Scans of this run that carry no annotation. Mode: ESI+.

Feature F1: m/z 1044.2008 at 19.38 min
905.0625: 110; 992.2780: 111; 993.1371: 999; 1008.4259: 101; 1009.1493: 282

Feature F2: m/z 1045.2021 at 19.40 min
907.0887: 92; 994.1910: 166; 995.1428: 999; 995.9326: 52; 1011.0187: 392

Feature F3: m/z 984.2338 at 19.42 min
503.0027: 33; 711.1306: 53; 727.1584: 46; 806.6056: 36; 845.0666: 47; 866.5426: 38;
876.3166: 36; 877.1503: 175; 925.6233: 38; 926.6185: 60; 933.0787: 36; 949.1526: 41;
965.8890: 81; 967.0550: 999

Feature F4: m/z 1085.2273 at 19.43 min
680.5732: 91; 703.1899: 122; 768.4319: 89; 806.7885: 101; 807.7437: 235; 828.5193: 91;
831.6454: 274; 874.9011: 80; 949.8882: 78; 967.6224: 272; 968.2637: 82; 969.5177: 899;
991.7255: 103; 1000.6030: 999; 1003.6175: 135; 1009.0442: 100; 1025.4333: 277; 1027.4827: 592;
1041.7380: 82; 1042.3849: 211; 1049.7300: 68; 1067.6940: 94

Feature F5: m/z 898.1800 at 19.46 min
761.1335: 61; 775.0760: 111; 789.0096: 34; 790.1992: 42; 791.0685: 129; 848.9319: 390;
862.5363: 152; 863.1605: 751; 865.0244: 154; 879.6633: 74; 881.0043: 999

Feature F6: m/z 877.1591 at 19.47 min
400.9404: 74; 451.1943: 85; 478.4917: 114; 509.2394: 130; 595.0795: 74; 683.1668: 84;
757.0015: 231; 771.0796: 999; 787.1086: 768; 788.9257: 329; 790.0356: 120; 791.8218: 72;
792.7329: 96; 806.7635: 109; 807.7382: 87; 819.5490: 104; 840.5838: 271; 841.5920: 259;
845.1628: 350; 858.5502: 93; 859.3798: 543; 860.6900: 194

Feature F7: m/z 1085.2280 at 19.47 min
417.2340: 214; 422.8426: 111; 738.7540: 124; 739.8867: 193; 770.4764: 127; 807.6478: 183;
809.5392: 163; 815.6830: 185; 822.7324: 141; 829.4876: 127; 830.2314: 215; 834.3026: 98;
944.8367: 116; 971.6373: 91; 998.9329: 112; 1002.4847: 928; 1005.5128: 209; 1007.5887: 143;
1026.5636: 131; 1027.4274: 144; 1029.4956: 999; 1069.6030: 158

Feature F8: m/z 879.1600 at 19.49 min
181.0258: 74; 313.1198: 148; 369.1828: 253; 391.2239: 176; 523.3200: 43; 557.2068: 225;
579.3809: 999; 613.2679: 526; 669.3305: 299

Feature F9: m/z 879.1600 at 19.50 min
579.3974: 999; 613.3427: 85; 669.3596: 249; 773.0972: 68; 789.0070: 62; 823.4995: 215;
861.1730: 54

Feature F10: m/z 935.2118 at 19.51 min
346.6797: 229; 478.3542: 236; 678.7026: 179; 770.7279: 211; 806.5333: 742; 807.5422: 999;
814.8826: 329; 815.6753: 438; 819.3442: 159; 847.1774: 658; 849.9026: 371; 874.5392: 395;
875.4214: 273; 876.5460: 201; 877.6465: 356; 879.4185: 522; 884.5238: 181; 890.9329: 217;
891.8517: 186; 893.6249: 158; 904.5089: 169; 917.5224: 344

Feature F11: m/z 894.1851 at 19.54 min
771.1271: 256; 787.1152: 483; 845.1072: 97; 859.1788: 155; 861.2745: 39; 875.3094: 37;
876.4999: 270; 877.2053: 999

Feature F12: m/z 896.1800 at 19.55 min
773.0904: 176; 787.3893: 38; 788.5599: 121; 789.1938: 333; 847.1272: 66; 860.2864: 32;
861.2877: 93; 863.2516: 34; 877.9258: 88; 879.0466: 999; 879.9473: 70

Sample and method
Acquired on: LTQ Velos ETD
Method: LC-MS/MS lipidomics, positive mode
Run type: pooled QC
Project: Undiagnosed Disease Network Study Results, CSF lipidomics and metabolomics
